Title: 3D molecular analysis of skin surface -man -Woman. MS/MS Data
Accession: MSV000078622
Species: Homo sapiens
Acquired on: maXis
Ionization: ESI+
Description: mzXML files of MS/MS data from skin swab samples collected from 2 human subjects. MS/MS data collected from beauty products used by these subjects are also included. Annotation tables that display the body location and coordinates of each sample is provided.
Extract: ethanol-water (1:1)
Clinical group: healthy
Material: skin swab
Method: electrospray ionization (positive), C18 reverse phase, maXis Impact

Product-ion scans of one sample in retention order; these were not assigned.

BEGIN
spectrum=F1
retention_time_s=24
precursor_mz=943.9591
177.106 ... 75.8
236.033 ... 100.0
242.796 ... 60.6
293.103 ... 54.5
372.782 ... 60.6
377.035 ... 62.1
620.338 ... 63.6
652.193 ... 84.8
676.328 ... 69.7
699.723 ... 62.1
723.076 ... 75.8
749.921 ... 83.4
786.384 ... 59.1
815.823 ... 66.6
END

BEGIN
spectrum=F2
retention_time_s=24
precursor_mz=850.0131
123.040 ... 29.6
189.085 ... 49.1
211.038 ... 41.7
396.963 ... 40.7
421.973 ... 37.0
457.138 ... 44.4
470.942 ... 46.3
490.960 ... 29.6
543.953 ... 33.3
552.562 ... 38.0
650.076 ... 53.7
674.488 ... 29.6
728.791 ... 33.3
808.006 ... 100.0
END

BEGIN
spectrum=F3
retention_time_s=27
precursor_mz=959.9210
91.026 ... 67.2
124.049 ... 89.0
148.070 ... 73.4
204.064 ... 70.3
292.139 ... 60.9
341.058 ... 81.2
478.101 ... 89.0
657.952 ... 62.5
725.491 ... 100.0
729.666 ... 65.6
751.321 ... 65.6
806.122 ... 64.1
839.218 ... 60.9
947.541 ... 62.5
END

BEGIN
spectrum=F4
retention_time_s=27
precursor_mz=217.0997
80.882 ... 59.6
112.034 ... 44.9
120.081 ... 34.9
126.993 ... 56.0
132.101 ... 88.1
135.077 ... 44.9
152.843 ... 45.9
200.003 ... 51.4
201.049 ... 44.0
201.116 ... 42.2
206.913 ... 28.4
215.051 ... 45.9
215.135 ... 29.3
217.103 ... 100.0
END

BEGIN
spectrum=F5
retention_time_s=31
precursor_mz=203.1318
99.954 ... 100.0
118.942 ... 77.1
128.949 ... 85.2
132.102 ... 86.9
133.101 ... 80.3
144.990 ... 70.5
145.928 ... 65.6
156.961 ... 62.3
158.000 ... 62.3
158.135 ... 80.3
178.016 ... 83.6
182.955 ... 72.1
200.990 ... 68.8
201.077 ... 86.9
END

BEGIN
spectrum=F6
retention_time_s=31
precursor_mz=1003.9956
184.068 ... 30.8
211.006 ... 36.7
322.206 ... 41.7
403.922 ... 31.7
547.076 ... 39.2
693.888 ... 31.7
722.023 ... 33.3
808.808 ... 30.8
813.012 ... 30.0
822.474 ... 32.5
872.434 ... 30.0
893.153 ... 41.7
943.983 ... 100.0
945.009 ... 33.3
END

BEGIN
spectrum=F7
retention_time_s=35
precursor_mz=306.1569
102.060 ... 38.4
132.097 ... 60.2
148.075 ... 35.5
157.056 ... 59.4
167.005 ... 36.2
175.074 ... 100.0
176.076 ... 39.1
213.011 ... 43.5
219.134 ... 84.8
220.137 ... 56.5
224.108 ... 42.7
225.115 ... 39.1
258.146 ... 36.2
306.161 ... 69.6
END

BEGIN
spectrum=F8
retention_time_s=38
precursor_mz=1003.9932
137.064 ... 15.4
249.124 ... 21.6
344.056 ... 18.3
358.976 ... 22.0
473.926 ... 37.4
520.709 ... 18.7
636.688 ... 15.4
763.918 ... 16.6
777.932 ... 18.3
858.639 ... 16.2
921.977 ... 15.4
930.454 ... 16.6
943.990 ... 100.0
944.989 ... 44.0
END

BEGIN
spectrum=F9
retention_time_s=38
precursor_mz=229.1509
158.965 ... 39.6
167.075 ... 35.1
168.968 ... 54.9
186.953 ... 41.4
187.957 ... 36.0
197.010 ... 45.9
199.962 ... 48.7
205.006 ... 44.1
205.143 ... 45.9
211.136 ... 40.6
213.133 ... 45.9
227.102 ... 53.2
227.231 ... 35.1
229.153 ... 100.0
END

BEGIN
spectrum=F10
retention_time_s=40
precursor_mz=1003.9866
114.103 ... 15.6
268.733 ... 13.5
412.917 ... 13.5
445.402 ... 11.7
480.965 ... 10.8
509.790 ... 11.4
657.908 ... 15.0
763.853 ... 14.7
820.850 ... 10.8
910.854 ... 12.0
921.994 ... 11.7
943.986 ... 100.0
944.990 ... 13.5
946.007 ... 11.7
END

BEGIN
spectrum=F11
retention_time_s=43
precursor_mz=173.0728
83.027 ... 42.8
99.980 ... 36.4
115.034 ... 29.3
128.983 ... 20.0
130.068 ... 38.6
135.119 ... 23.6
141.114 ... 17.1
155.108 ... 22.1
156.103 ... 17.1
161.177 ... 17.1
173.076 ... 100.0
END

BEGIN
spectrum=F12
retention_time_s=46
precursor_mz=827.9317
384.200 ... 31.3
390.973 ... 43.5
530.974 ... 41.7
583.696 ... 34.8
702.974 ... 33.0
712.921 ... 26.1
727.846 ... 38.3
732.782 ... 28.7
736.767 ... 28.7
772.835 ... 24.4
821.858 ... 36.5
825.324 ... 40.9
825.970 ... 100.0
826.090 ... 30.4
END

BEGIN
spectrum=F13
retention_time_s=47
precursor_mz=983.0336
126.029 ... 30.0
208.997 ... 35.3
211.128 ... 28.7
300.831 ... 27.3
337.947 ... 35.3
383.097 ... 26.0
532.759 ... 22.0
590.015 ... 26.0
647.841 ... 27.3
724.892 ... 32.0
778.160 ... 27.3
781.304 ... 26.0
922.015 ... 100.0
943.984 ... 44.7
END

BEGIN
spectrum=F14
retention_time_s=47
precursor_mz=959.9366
223.093 ... 64.0
379.942 ... 78.0
468.739 ... 95.9
504.940 ... 78.0
564.983 ... 70.0
582.793 ... 78.0
636.673 ... 62.0
715.841 ... 95.9
731.582 ... 72.0
756.813 ... 100.0
766.780 ... 82.0
850.531 ... 74.0
919.490 ... 92.0
943.969 ... 66.0
END

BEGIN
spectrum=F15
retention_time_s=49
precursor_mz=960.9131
146.059 ... 100.0
166.025 ... 82.0
353.121 ... 100.0
371.107 ... 78.0
406.836 ... 78.0
558.002 ... 64.0
644.021 ... 80.0
651.541 ... 98.0
692.163 ... 76.0
696.761 ... 72.0
713.482 ... 86.0
771.799 ... 98.0
774.532 ... 74.0
958.005 ... 68.0
END

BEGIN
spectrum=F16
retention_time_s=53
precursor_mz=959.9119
164.920 ... 100.0
290.946 ... 65.3
343.715 ... 71.4
344.789 ... 85.7
385.225 ... 63.3
628.117 ... 44.9
633.834 ... 46.9
633.879 ... 49.0
670.865 ... 55.1
726.735 ... 57.1
755.762 ... 57.1
811.079 ... 53.1
834.402 ... 61.2
920.322 ... 75.5
END

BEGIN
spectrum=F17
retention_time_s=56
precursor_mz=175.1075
115.032 ... 94.5
115.081 ... 74.6
128.018 ... 69.1
138.120 ... 83.6
158.002 ... 100.0
158.119 ... 89.1
158.179 ... 34.5
158.980 ... 81.8
159.073 ... 58.2
159.123 ... 89.1
173.079 ... 87.3
END

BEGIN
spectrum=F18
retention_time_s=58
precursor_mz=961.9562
186.966 ... 16.5
211.100 ... 16.2
384.151 ... 18.0
425.879 ... 16.9
461.088 ... 17.7
526.037 ... 20.7
662.490 ... 19.5
693.504 ... 15.4
702.150 ... 16.2
791.003 ... 16.5
911.385 ... 17.7
957.971 ... 20.7
958.018 ... 13.2
959.961 ... 100.0
END

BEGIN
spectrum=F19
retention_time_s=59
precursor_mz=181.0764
97.971 ... 21.8
123.043 ... 25.5
124.109 ... 29.1
137.093 ... 32.7
141.958 ... 100.0
159.960 ... 17.0
161.069 ... 19.4
165.114 ... 13.3
178.971 ... 21.2
181.077 ... 52.1
END

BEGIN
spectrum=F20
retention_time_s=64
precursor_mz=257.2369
111.085 ... 100.0
133.088 ... 96.9
135.115 ... 66.1
163.884 ... 67.7
166.087 ... 76.9
180.056 ... 73.9
184.934 ... 80.0
196.972 ... 56.9
215.189 ... 64.6
215.961 ... 58.5
225.057 ... 80.0
237.221 ... 60.0
240.154 ... 56.9
241.009 ... 55.4
END

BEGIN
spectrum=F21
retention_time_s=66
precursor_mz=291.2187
119.090 ... 27.9
133.048 ... 29.4
140.109 ... 43.1
142.122 ... 19.6
160.063 ... 24.0
160.133 ... 100.0
161.064 ... 25.0
189.045 ... 31.9
271.959 ... 26.5
272.123 ... 22.5
273.220 ... 26.0
274.216 ... 26.0
289.207 ... 17.2
289.305 ... 17.2
END

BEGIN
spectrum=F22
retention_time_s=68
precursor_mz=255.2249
101.057 ... 77.8
112.026 ... 93.7
115.969 ... 96.8
137.138 ... 63.5
152.913 ... 52.4
172.813 ... 65.1
195.909 ... 68.3
207.069 ... 74.6
211.105 ... 68.3
215.204 ... 69.8
221.954 ... 66.7
239.156 ... 68.3
252.936 ... 58.7
253.009 ... 100.0
END

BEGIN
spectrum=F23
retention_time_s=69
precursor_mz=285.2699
131.107 ... 65.2
137.132 ... 66.7
138.131 ... 75.7
144.106 ... 93.9
155.101 ... 72.7
165.132 ... 65.2
168.041 ... 100.0
194.005 ... 68.2
201.182 ... 66.7
215.198 ... 69.7
225.218 ... 90.9
229.128 ... 71.2
243.235 ... 77.3
247.244 ... 65.2
END

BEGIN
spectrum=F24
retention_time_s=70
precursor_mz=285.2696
97.101 ... 84.2
123.118 ... 84.2
125.095 ... 84.2
132.063 ... 100.0
153.130 ... 94.8
177.160 ... 89.5
223.097 ... 82.5
223.204 ... 87.7
225.226 ... 100.0
229.230 ... 94.8
239.026 ... 84.2
244.968 ... 98.3
244.993 ... 86.0
265.245 ... 94.8
END

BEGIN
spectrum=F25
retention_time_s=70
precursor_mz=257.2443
103.081 ... 59.5
127.144 ... 64.9
148.963 ... 58.1
153.125 ... 79.8
163.146 ... 66.2
176.991 ... 55.4
180.218 ... 70.3
181.125 ... 73.0
195.099 ... 58.1
198.973 ... 55.4
214.186 ... 68.9
215.198 ... 71.7
239.144 ... 100.0
255.152 ... 59.5
END

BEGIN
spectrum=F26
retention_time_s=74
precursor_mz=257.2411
103.073 ... 77.4
111.124 ... 66.1
187.170 ... 56.5
211.006 ... 64.5
213.924 ... 48.4
218.017 ... 50.0
220.217 ... 35.5
224.129 ... 46.8
225.773 ... 71.0
237.214 ... 56.5
238.230 ... 100.0
239.150 ... 83.9
255.158 ... 53.2
255.231 ... 56.5
END

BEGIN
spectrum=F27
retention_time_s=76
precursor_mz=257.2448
87.066 ... 24.8
105.103 ... 22.4
137.099 ... 35.2
144.978 ... 35.2
158.158 ... 40.8
173.210 ... 40.0
243.029 ... 41.6
255.266 ... 32.0
257.245 ... 100.0
END

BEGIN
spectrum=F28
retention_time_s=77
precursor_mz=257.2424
86.947 ... 20.8
133.082 ... 15.0
150.966 ... 12.3
153.129 ... 20.0
164.988 ... 15.4
167.085 ... 17.7
173.008 ... 13.5
177.107 ... 17.7
189.964 ... 17.7
195.962 ... 19.2
241.178 ... 15.4
255.142 ... 13.1
255.231 ... 18.8
257.242 ... 100.0
END

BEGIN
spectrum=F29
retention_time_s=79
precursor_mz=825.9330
478.956 ... 66.1
551.399 ... 100.0
568.910 ... 58.5
588.789 ... 54.7
596.810 ... 71.7
691.983 ... 62.3
693.936 ... 73.6
695.950 ... 62.3
700.161 ... 79.3
720.528 ... 94.4
745.032 ... 58.5
765.013 ... 96.2
782.045 ... 69.8
821.995 ... 84.9
END

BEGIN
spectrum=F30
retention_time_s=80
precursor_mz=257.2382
117.094 ... 42.0
123.018 ... 63.7
125.868 ... 38.7
166.982 ... 100.0
174.154 ... 39.8
177.168 ... 51.1
180.063 ... 65.9
194.988 ... 40.9
195.102 ... 50.0
213.924 ... 48.9
220.217 ... 39.8
238.961 ... 47.7
239.146 ... 56.8
255.275 ... 39.8
END

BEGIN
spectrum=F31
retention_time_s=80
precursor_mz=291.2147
116.116 ... 15.2
125.095 ... 14.9
136.936 ... 14.9
149.011 ... 19.2
160.134 ... 100.0
199.062 ... 15.9
221.115 ... 15.6
229.118 ... 16.3
233.150 ... 25.7
240.893 ... 15.6
254.062 ... 15.9
267.150 ... 14.9
273.221 ... 30.8
289.208 ... 17.0
END

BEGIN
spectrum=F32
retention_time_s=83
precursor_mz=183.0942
97.964 ... 25.0
110.933 ... 26.2
120.946 ... 26.7
125.985 ... 29.7
127.907 ... 29.1
132.031 ... 25.6
134.039 ... 39.5
140.962 ... 34.9
141.957 ... 100.0
143.965 ... 32.6
159.972 ... 48.3
160.090 ... 29.1
163.120 ... 23.8
181.072 ... 54.6
END

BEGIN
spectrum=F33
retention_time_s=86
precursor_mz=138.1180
97.986 ... 98.2
98.956 ... 72.2
112.986 ... 96.3
113.988 ... 59.3
116.964 ... 72.2
118.991 ... 88.9
121.038 ... 81.5
121.971 ... 100.0
END

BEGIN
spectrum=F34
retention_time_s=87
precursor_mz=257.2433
80.923 ... 72.6
97.077 ... 100.0
103.089 ... 92.0
123.115 ... 71.0
125.097 ... 77.5
163.142 ... 79.1
164.921 ... 71.0
173.152 ... 79.1
185.886 ... 98.4
193.147 ... 75.8
195.060 ... 72.6
195.098 ... 71.0
201.178 ... 71.0
240.090 ... 82.3
END

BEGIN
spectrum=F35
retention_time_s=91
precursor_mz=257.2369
107.084 ... 58.2
112.990 ... 70.9
151.883 ... 100.0
159.140 ... 80.0
165.997 ... 70.9
185.155 ... 98.2
187.164 ... 61.8
202.122 ... 89.1
208.999 ... 80.0
219.114 ... 50.9
227.045 ... 34.5
END

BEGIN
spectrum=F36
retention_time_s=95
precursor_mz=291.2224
142.127 ... 89.6
158.124 ... 100.0
160.133 ... 82.8
179.072 ... 81.1
181.071 ... 72.4
232.128 ... 74.1
253.192 ... 70.7
273.220 ... 77.6
274.949 ... 91.4
281.073 ... 98.3
282.118 ... 84.5
285.076 ... 91.4
286.172 ... 77.6
289.088 ... 79.3
END

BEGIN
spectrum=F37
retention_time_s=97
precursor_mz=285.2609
102.977 ... 96.4
105.085 ... 100.0
117.094 ... 98.1
149.131 ... 70.9
152.982 ... 85.5
167.977 ... 90.9
173.153 ... 76.4
191.185 ... 78.2
193.993 ... 78.2
201.194 ... 78.2
239.027 ... 78.2
242.968 ... 81.8
244.941 ... 74.6
283.263 ... 74.6
END

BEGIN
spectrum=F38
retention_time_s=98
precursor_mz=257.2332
117.088 ... 52.6
119.001 ... 63.2
129.994 ... 42.1
130.998 ... 51.3
139.111 ... 43.4
140.119 ... 44.7
143.109 ... 71.1
146.124 ... 59.2
166.983 ... 65.8
174.998 ... 50.0
190.998 ... 59.2
215.204 ... 69.8
223.044 ... 54.0
239.153 ... 100.0
END

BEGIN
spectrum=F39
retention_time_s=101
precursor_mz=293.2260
76.007 ... 18.1
112.993 ... 19.8
141.110 ... 16.7
144.991 ... 18.1
146.061 ... 15.9
158.126 ... 20.3
160.134 ... 100.0
161.134 ... 22.9
168.808 ... 17.6
235.054 ... 18.5
239.233 ... 18.9
257.245 ... 19.4
273.212 ... 20.3
274.218 ... 34.8
END

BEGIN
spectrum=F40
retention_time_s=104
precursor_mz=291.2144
102.932 ... 18.9
119.096 ... 23.7
123.043 ... 19.5
140.102 ... 20.5
160.133 ... 100.0
160.155 ... 21.6
223.044 ... 20.0
224.055 ... 20.0
235.029 ... 21.6
238.111 ... 23.2
245.044 ... 21.6
257.245 ... 25.8
273.213 ... 44.2
274.221 ... 23.7
END

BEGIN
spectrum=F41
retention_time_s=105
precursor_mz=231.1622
98.958 ... 66.2
112.123 ... 66.2
116.072 ... 64.8
128.993 ... 95.8
132.104 ... 77.4
135.949 ... 70.4
143.963 ... 66.2
144.955 ... 100.0
172.970 ... 69.0
187.129 ... 73.2
190.964 ... 98.6
196.129 ... 81.7
211.204 ... 66.2
213.024 ... 76.0
END

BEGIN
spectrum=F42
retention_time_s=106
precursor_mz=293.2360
136.988 ... 25.1
160.134 ... 100.0
161.142 ... 21.5
170.883 ... 20.3
179.067 ... 23.3
180.997 ... 19.6
189.050 ... 35.0
202.050 ... 17.8
205.093 ... 19.6
231.175 ... 31.3
249.219 ... 22.7
273.217 ... 21.5
273.276 ... 29.4
274.221 ... 20.3
END

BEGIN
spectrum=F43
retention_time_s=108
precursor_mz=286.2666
101.944 ... 79.3
107.091 ... 67.3
113.947 ... 72.4
144.104 ... 100.0
145.125 ... 81.1
157.147 ... 91.4
159.133 ... 50.0
174.157 ... 67.3
181.160 ... 70.7
188.955 ... 50.0
191.069 ... 62.1
229.023 ... 70.7
239.027 ... 62.1
END

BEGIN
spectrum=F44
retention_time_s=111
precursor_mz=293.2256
95.084 ... 14.8
109.106 ... 16.5
119.038 ... 16.5
129.000 ... 16.1
140.107 ... 28.2
156.086 ... 18.9
160.135 ... 100.0
175.117 ... 16.5
176.999 ... 15.1
246.972 ... 16.5
247.107 ... 17.9
256.983 ... 23.7
273.215 ... 14.8
274.221 ... 16.1
END

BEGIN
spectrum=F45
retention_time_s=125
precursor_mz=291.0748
123.044 ... 28.0
124.048 ... 12.1
124.991 ... 13.3
137.056 ... 11.2
139.039 ... 58.4
142.019 ... 11.2
147.054 ... 15.2
151.033 ... 13.5
160.133 ... 100.0
161.057 ... 12.4
207.064 ... 28.3
250.132 ... 13.1
273.223 ... 34.9
289.217 ... 12.1
END

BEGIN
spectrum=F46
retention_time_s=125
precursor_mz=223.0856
97.966 ... 69.5
122.097 ... 86.4
135.970 ... 71.2
141.960 ... 37.3
169.130 ... 74.6
172.829 ... 61.0
183.051 ... 57.6
184.962 ... 45.8
186.877 ... 50.8
192.133 ... 67.8
201.121 ... 100.0
207.030 ... 88.1
209.010 ... 83.1
221.114 ... 93.2
END

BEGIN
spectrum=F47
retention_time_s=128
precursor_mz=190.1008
105.067 ... 30.3
108.939 ... 38.5
116.055 ... 34.4
123.959 ... 33.6
127.954 ... 29.5
132.907 ... 26.2
132.980 ... 34.4
144.101 ... 100.0
145.961 ... 34.4
147.967 ... 27.1
149.976 ... 30.3
165.985 ... 37.7
169.979 ... 54.9
172.116 ... 42.6
END

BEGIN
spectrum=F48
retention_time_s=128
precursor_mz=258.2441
101.964 ... 78.0
102.032 ... 80.0
139.038 ... 92.0
141.886 ... 94.0
165.018 ... 94.0
197.003 ... 66.0
201.113 ... 58.0
217.129 ... 78.0
239.144 ... 100.0
240.988 ... 70.0
243.173 ... 68.0
253.000 ... 56.0
256.257 ... 64.0
258.247 ... 97.9
END

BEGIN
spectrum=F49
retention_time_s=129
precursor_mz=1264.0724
181.043 ... 29.1
343.115 ... 55.2
347.069 ... 29.9
383.108 ... 29.1
434.148 ... 29.9
559.557 ... 38.1
748.152 ... 29.1
829.691 ... 32.1
928.314 ... 31.3
942.003 ... 29.9
943.985 ... 100.0
947.023 ... 35.1
1040.474 ... 37.3
1082.037 ... 29.9
END

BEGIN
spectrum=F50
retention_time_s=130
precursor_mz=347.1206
124.905 ... 31.2
125.067 ... 45.4
126.063 ... 34.0
153.056 ... 41.8
154.061 ... 29.1
165.051 ... 34.0
178.073 ... 37.6
185.081 ... 73.0
186.084 ... 100.0
195.031 ... 29.8
197.009 ... 37.6
242.172 ... 29.8
275.126 ... 34.7
345.172 ... 29.8
END

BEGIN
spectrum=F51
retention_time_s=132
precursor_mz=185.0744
97.991 ... 29.3
111.968 ... 28.0
112.951 ... 26.7
126.064 ... 28.0
141.941 ... 32.0
141.958 ... 100.0
145.929 ... 36.7
153.059 ... 28.7
162.974 ... 38.0
166.096 ... 28.7
167.051 ... 31.3
177.045 ... 30.7
183.066 ... 29.3
183.097 ... 48.7
END

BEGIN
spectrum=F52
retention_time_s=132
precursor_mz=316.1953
102.089 ... 68.7
141.092 ... 70.3
158.958 ... 79.7
164.043 ... 82.8
170.021 ... 67.2
171.144 ... 100.0
173.130 ... 76.6
179.108 ... 67.2
229.072 ... 68.7
253.995 ... 84.4
263.109 ... 68.7
281.100 ... 59.4
299.255 ... 57.8
300.054 ... 70.3
END

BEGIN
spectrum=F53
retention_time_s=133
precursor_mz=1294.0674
173.198 ... 44.3
365.063 ... 33.6
369.117 ... 41.8
373.123 ... 100.0
374.122 ... 52.4
501.163 ... 59.8
736.251 ... 40.2
834.445 ... 34.4
908.299 ... 33.6
937.918 ... 33.6
943.996 ... 51.7
995.308 ... 33.6
1079.952 ... 32.8
1174.491 ... 35.3
END

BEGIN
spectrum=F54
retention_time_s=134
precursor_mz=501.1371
111.048 ... 57.5
156.064 ... 55.0
179.124 ... 56.2
187.092 ... 100.0
237.085 ... 51.2
244.015 ... 51.2
244.043 ... 62.5
274.005 ... 52.5
300.012 ... 76.2
367.049 ... 76.2
393.036 ... 53.8
411.725 ... 68.8
414.843 ... 75.0
452.115 ... 61.3
END

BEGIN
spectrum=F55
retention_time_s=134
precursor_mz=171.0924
130.005 ... 84.0
144.104 ... 64.0
145.963 ... 70.0
151.936 ... 88.0
153.015 ... 100.0
154.963 ... 74.0
164.928 ... 66.0
169.047 ... 92.0
169.099 ... 96.0
END

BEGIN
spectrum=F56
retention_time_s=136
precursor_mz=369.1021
93.047 ... 100.0
137.058 ... 66.1
183.113 ... 62.5
209.142 ... 80.4
222.928 ... 10.7
237.044 ... 46.4
254.852 ... 80.4
268.275 ... 60.7
309.196 ... 96.4
316.120 ... 44.7
324.215 ... 53.6
356.093 ... 46.4
367.099 ... 44.7
367.175 ... 75.0
END

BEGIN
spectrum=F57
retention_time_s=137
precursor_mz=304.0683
89.047 ... 22.4
98.970 ... 18.0
122.044 ... 22.4
137.060 ... 100.0
149.012 ... 24.6
231.115 ... 21.3
240.062 ... 22.4
259.069 ... 18.0
265.071 ... 20.2
268.073 ... 18.4
273.114 ... 31.6
282.075 ... 23.9
285.273 ... 35.7
296.051 ... 17.7
END

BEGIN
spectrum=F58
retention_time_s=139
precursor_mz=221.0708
95.086 ... 98.0
115.978 ... 72.5
125.902 ... 72.5
128.936 ... 60.8
141.957 ... 100.0
149.015 ... 60.8
177.988 ... 88.2
190.987 ... 58.8
205.085 ... 76.5
215.064 ... 90.2
219.051 ... 76.5
END

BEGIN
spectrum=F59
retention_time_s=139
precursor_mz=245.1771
121.070 ... 49.2
142.990 ... 30.0
154.074 ... 39.2
162.114 ... 44.6
175.799 ... 34.6
180.130 ... 41.5
197.127 ... 26.1
199.125 ... 26.9
199.184 ... 38.4
207.115 ... 36.2
209.087 ... 40.0
215.053 ... 44.6
225.117 ... 20.0
243.120 ... 100.0
END

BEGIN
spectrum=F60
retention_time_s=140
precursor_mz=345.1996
116.881 ... 59.3
133.089 ... 51.3
139.038 ... 66.4
142.069 ... 46.0
185.080 ... 89.4
187.105 ... 45.1
191.138 ... 52.2
197.114 ... 52.2
214.125 ... 100.0
240.154 ... 46.9
246.145 ... 83.2
250.896 ... 46.9
298.057 ... 45.1
327.205 ... 46.9
END

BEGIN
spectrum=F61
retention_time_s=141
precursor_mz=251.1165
111.125 ... 73.5
142.936 ... 55.9
155.992 ... 58.8
179.083 ... 72.0
191.067 ... 50.0
197.014 ... 85.3
207.112 ... 63.2
208.966 ... 41.2
220.082 ... 100.0
225.003 ... 82.3
229.132 ... 64.7
233.118 ... 32.3
234.993 ... 42.6
249.141 ... 58.8
END

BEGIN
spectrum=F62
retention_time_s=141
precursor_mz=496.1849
152.889 ... 20.6
153.055 ... 37.8
154.058 ... 19.7
185.082 ... 100.0
186.085 ... 21.0
197.079 ... 25.8
209.076 ... 27.9
229.095 ... 20.2
269.018 ... 22.3
281.105 ... 77.2
311.109 ... 26.6
347.127 ... 21.0
477.266 ... 23.6
486.498 ... 22.3
END

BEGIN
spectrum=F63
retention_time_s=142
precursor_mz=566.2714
130.055 ... 60.3
155.027 ... 73.1
162.992 ... 59.0
170.982 ... 57.7
174.977 ... 68.0
230.126 ... 57.7
303.090 ... 73.1
322.150 ... 57.7
331.038 ... 61.6
342.167 ... 60.3
403.227 ... 100.0
477.544 ... 64.1
500.447 ... 61.6
539.622 ... 80.8
END

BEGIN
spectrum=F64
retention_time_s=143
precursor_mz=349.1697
152.886 ... 68.2
155.066 ... 61.1
164.951 ... 78.8
179.118 ... 67.1
185.079 ... 100.0
186.081 ... 63.5
188.102 ... 57.7
232.217 ... 60.0
257.054 ... 61.1
270.119 ... 65.9
277.112 ... 58.8
289.200 ... 63.5
291.088 ... 58.8
302.982 ... 68.2
END

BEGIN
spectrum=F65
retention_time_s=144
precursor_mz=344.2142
96.119 ... 24.5
133.085 ... 38.4
214.120 ... 22.7
246.135 ... 23.1
247.126 ... 36.6
249.870 ... 24.1
269.122 ... 18.5
272.130 ... 21.3
275.102 ... 21.3
293.125 ... 21.8
300.367 ... 25.0
305.106 ... 20.8
327.203 ... 100.0
332.045 ... 23.1
END

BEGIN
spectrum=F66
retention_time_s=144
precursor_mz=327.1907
101.056 ... 24.5
121.063 ... 28.9
133.081 ... 28.3
134.072 ... 32.7
177.116 ... 30.2
205.121 ... 25.8
247.098 ... 25.1
264.103 ... 43.4
267.268 ... 26.4
272.271 ... 26.4
285.277 ... 100.0
285.312 ... 26.4
311.260 ... 25.8
325.182 ... 32.1
END

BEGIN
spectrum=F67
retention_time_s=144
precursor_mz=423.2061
188.193 ... 72.2
235.030 ... 72.2
247.132 ... 61.1
250.090 ... 59.7
279.043 ... 66.7
335.150 ... 61.1
349.988 ... 79.1
362.996 ... 61.1
364.142 ... 83.3
367.041 ... 88.9
380.119 ... 100.0
395.959 ... 56.9
399.252 ... 68.0
413.655 ... 66.7
END

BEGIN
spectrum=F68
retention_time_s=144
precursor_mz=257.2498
179.043 ... 27.9
180.086 ... 26.8
183.980 ... 24.6
193.135 ... 29.5
209.159 ... 31.2
215.198 ... 27.3
222.082 ... 28.4
237.151 ... 28.4
239.134 ... 24.0
239.153 ... 26.2
247.079 ... 27.9
255.077 ... 25.1
255.121 ... 26.2
257.247 ... 100.0
END

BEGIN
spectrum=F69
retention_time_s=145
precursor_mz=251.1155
95.086 ... 58.2
96.055 ... 91.0
157.818 ... 64.2
158.958 ... 100.0
174.985 ... 58.2
187.999 ... 65.7
193.096 ... 61.2
193.799 ... 77.6
194.084 ... 58.2
211.927 ... 64.2
231.023 ... 77.6
235.273 ... 85.0
249.009 ... 62.7
249.037 ... 58.2
END

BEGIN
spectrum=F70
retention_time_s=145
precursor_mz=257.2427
95.082 ... 31.6
109.100 ... 27.1
111.116 ... 27.7
114.032 ... 33.5
132.100 ... 25.8
135.115 ... 25.8
160.930 ... 27.1
196.090 ... 25.2
215.023 ... 26.4
219.206 ... 43.2
235.087 ... 38.1
255.032 ... 36.8
255.079 ... 36.1
257.247 ... 100.0
END

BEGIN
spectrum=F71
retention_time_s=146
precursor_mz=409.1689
159.088 ... 66.1
206.031 ... 89.2
214.116 ... 72.3
217.841 ... 76.9
225.107 ... 81.6
227.247 ... 66.1
282.011 ... 86.2
282.172 ... 81.6
289.017 ... 69.2
318.049 ... 66.1
325.171 ... 66.1
332.005 ... 72.3
354.206 ... 100.0
394.175 ... 100.0
END

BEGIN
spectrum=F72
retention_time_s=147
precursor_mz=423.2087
132.095 ... 61.9
201.222 ... 82.5
207.972 ... 100.0
223.121 ... 60.3
291.087 ... 77.8
330.951 ... 66.7
338.200 ... 63.5
342.078 ... 76.2
387.120 ... 63.5
391.155 ... 73.1
394.657 ... 69.9
405.206 ... 61.9
415.222 ... 74.6
420.285 ... 65.1
END

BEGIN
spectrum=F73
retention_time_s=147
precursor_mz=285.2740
113.063 ... 27.1
123.045 ... 20.0
123.116 ... 16.2
137.058 ... 20.0
164.971 ... 17.9
186.816 ... 19.6
192.927 ... 24.6
196.949 ... 20.8
244.228 ... 17.5
263.079 ... 17.9
283.119 ... 30.4
283.153 ... 48.8
283.302 ... 20.4
285.278 ... 100.0
END

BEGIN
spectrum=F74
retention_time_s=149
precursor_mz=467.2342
136.074 ... 82.7
139.991 ... 98.1
241.145 ... 84.6
242.078 ... 76.9
271.175 ... 78.9
335.137 ... 100.0
345.046 ... 90.4
381.235 ... 82.7
409.182 ... 80.8
413.164 ... 94.2
421.974 ... 76.9
465.008 ... 96.2
465.171 ... 76.9
465.227 ... 76.9
END

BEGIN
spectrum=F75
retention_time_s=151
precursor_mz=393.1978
129.107 ... 82.0
134.046 ... 68.9
140.017 ... 75.4
147.116 ... 72.1
149.034 ... 83.7
167.034 ... 78.7
224.982 ... 100.0
227.915 ... 86.9
231.058 ... 72.1
281.135 ... 70.5
298.021 ... 78.7
313.167 ... 78.7
323.049 ... 88.6
361.158 ... 80.4
END

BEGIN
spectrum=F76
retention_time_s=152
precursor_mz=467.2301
137.062 ... 72.9
243.084 ... 86.4
251.134 ... 100.0
257.029 ... 100.0
281.138 ... 88.1
299.045 ... 79.7
317.065 ... 83.0
350.082 ... 67.8
380.236 ... 86.4
408.010 ... 67.8
408.235 ... 79.7
413.183 ... 79.7
416.952 ... 69.5
465.234 ... 81.3
END

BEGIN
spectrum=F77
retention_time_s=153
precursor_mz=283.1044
102.089 ... 48.4
117.059 ... 49.5
129.014 ... 54.7
166.101 ... 49.5
173.131 ... 48.4
177.167 ... 62.1
221.082 ... 50.5
224.915 ... 48.4
227.044 ... 61.0
249.117 ... 50.5
263.810 ... 62.1
265.141 ... 58.9
281.109 ... 52.6
281.139 ... 100.0
END

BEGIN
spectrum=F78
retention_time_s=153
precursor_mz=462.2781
114.959 ... 26.5
120.079 ... 31.5
176.958 ... 30.2
247.136 ... 27.1
265.145 ... 100.0
266.155 ... 26.5
285.061 ... 29.6
316.191 ... 30.2
317.132 ... 38.9
376.370 ... 26.5
440.255 ... 29.6
445.199 ... 43.8
445.262 ... 26.5
446.283 ... 25.9
END

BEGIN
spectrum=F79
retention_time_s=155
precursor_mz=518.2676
209.105 ... 75.0
217.018 ... 79.7
252.972 ... 67.2
344.010 ... 75.0
403.257 ... 70.3
426.106 ... 86.0
431.255 ... 70.3
442.252 ... 90.6
454.236 ... 86.0
467.239 ... 70.3
498.499 ... 100.0
509.253 ... 75.0
510.019 ... 86.0
516.602 ... 98.4
END

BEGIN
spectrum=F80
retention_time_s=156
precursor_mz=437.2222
199.076 ... 81.9
221.079 ... 100.0
290.166 ... 54.3
379.216 ... 77.1
382.703 ... 52.4
384.706 ... 60.0
389.234 ... 50.5
408.715 ... 51.4
408.963 ... 62.9
409.208 ... 49.5
418.964 ... 59.0
430.470 ... 55.2
430.722 ... 89.5
434.976 ... 48.6
END

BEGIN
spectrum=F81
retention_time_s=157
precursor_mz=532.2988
129.107 ... 80.0
187.128 ... 100.0
193.083 ... 72.3
194.044 ... 90.7
207.079 ... 83.1
334.716 ... 98.4
383.225 ... 75.4
421.694 ... 73.9
421.764 ... 83.1
454.681 ... 72.3
457.528 ... 73.9
461.217 ... 95.4
495.204 ... 90.7
532.300 ... 87.7
END

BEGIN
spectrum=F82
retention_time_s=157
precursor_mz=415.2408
133.088 ... 90.0
138.118 ... 73.3
167.002 ... 76.7
177.110 ... 100.0
216.126 ... 95.0
251.102 ... 66.7
257.039 ... 85.0
270.849 ... 98.3
295.977 ... 73.3
323.220 ... 81.7
356.221 ... 68.3
386.253 ... 68.3
411.126 ... 75.0
413.212 ... 70.0
END

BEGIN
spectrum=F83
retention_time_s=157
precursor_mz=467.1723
129.100 ... 51.7
132.101 ... 42.2
147.043 ... 40.5
153.132 ... 100.0
282.193 ... 39.6
297.080 ... 38.8
315.073 ... 38.8
340.140 ... 39.6
384.168 ... 38.8
398.243 ... 44.8
398.700 ... 40.5
418.155 ... 48.3
429.233 ... 62.9
464.260 ... 52.6
END

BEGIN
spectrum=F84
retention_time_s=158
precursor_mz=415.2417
113.064 ... 36.1
133.084 ... 100.0
163.061 ... 33.1
174.030 ... 43.8
177.111 ... 44.6
216.913 ... 35.4
223.042 ... 44.6
265.165 ... 35.4
269.113 ... 37.7
290.092 ... 33.1
309.189 ... 34.6
353.193 ... 43.1
386.957 ... 34.6
413.267 ... 53.1
END

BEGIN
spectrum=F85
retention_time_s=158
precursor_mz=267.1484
95.023 ... 83.1
145.016 ... 100.0
149.008 ... 61.0
157.083 ... 81.4
177.008 ... 69.5
198.072 ... 57.7
203.144 ... 88.2
205.088 ... 84.8
207.208 ... 66.1
209.108 ... 93.3
230.121 ... 59.3
250.072 ... 84.8
265.105 ... 88.2
265.139 ... 72.9
END

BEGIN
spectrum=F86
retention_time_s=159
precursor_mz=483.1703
132.101 ... 58.3
137.060 ... 61.1
183.068 ... 68.0
186.079 ... 59.7
211.069 ... 56.9
254.928 ... 59.7
287.111 ... 81.9
297.039 ... 62.5
298.116 ... 72.2
313.109 ... 69.4
315.119 ... 100.0
366.706 ... 59.7
422.119 ... 76.4
441.148 ... 66.7
END

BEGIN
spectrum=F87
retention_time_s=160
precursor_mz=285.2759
127.051 ... 33.6
136.085 ... 35.1
143.821 ... 33.6
169.156 ... 41.0
191.142 ... 33.6
195.179 ... 35.8
211.107 ... 40.3
215.202 ... 43.3
224.098 ... 35.1
262.719 ... 53.0
265.143 ... 38.8
267.262 ... 34.3
283.152 ... 100.0
285.277 ... 35.1
END

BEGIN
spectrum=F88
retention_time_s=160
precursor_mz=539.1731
148.046 ... 85.3
235.097 ... 69.4
243.139 ... 68.0
253.846 ... 68.0
256.022 ... 64.0
283.154 ... 76.0
429.253 ... 74.7
498.492 ... 100.0
505.855 ... 64.0
507.489 ... 62.7
508.503 ... 65.3
514.271 ... 69.4
515.756 ... 85.3
519.522 ... 73.3
END

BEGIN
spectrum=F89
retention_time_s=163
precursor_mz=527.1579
116.060 ... 100.0
169.089 ... 74.0
220.961 ... 64.4
248.194 ... 69.9
253.871 ... 68.5
271.104 ... 57.6
273.070 ... 57.6
347.043 ... 57.6
382.150 ... 60.3
447.981 ... 61.7
457.702 ... 64.4
517.588 ... 67.1
518.756 ... 79.5
524.217 ... 58.9
END

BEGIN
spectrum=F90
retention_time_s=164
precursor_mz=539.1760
124.044 ... 68.2
125.108 ... 76.8
209.079 ... 66.7
210.119 ... 76.8
237.072 ... 100.0
307.155 ... 73.9
313.091 ... 69.6
314.988 ... 72.5
377.145 ... 84.1
418.090 ... 81.2
474.167 ... 69.6
489.557 ... 84.1
498.474 ... 91.3
537.308 ... 100.0
END

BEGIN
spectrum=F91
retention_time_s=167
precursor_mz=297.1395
105.039 ... 41.3
147.096 ... 36.4
151.158 ... 41.3
156.102 ... 37.8
170.161 ... 37.1
199.081 ... 37.8
211.077 ... 86.7
212.073 ... 37.1
229.075 ... 38.5
236.224 ... 37.8
257.248 ... 43.4
258.088 ... 39.2
267.086 ... 36.4
279.141 ... 100.0
END
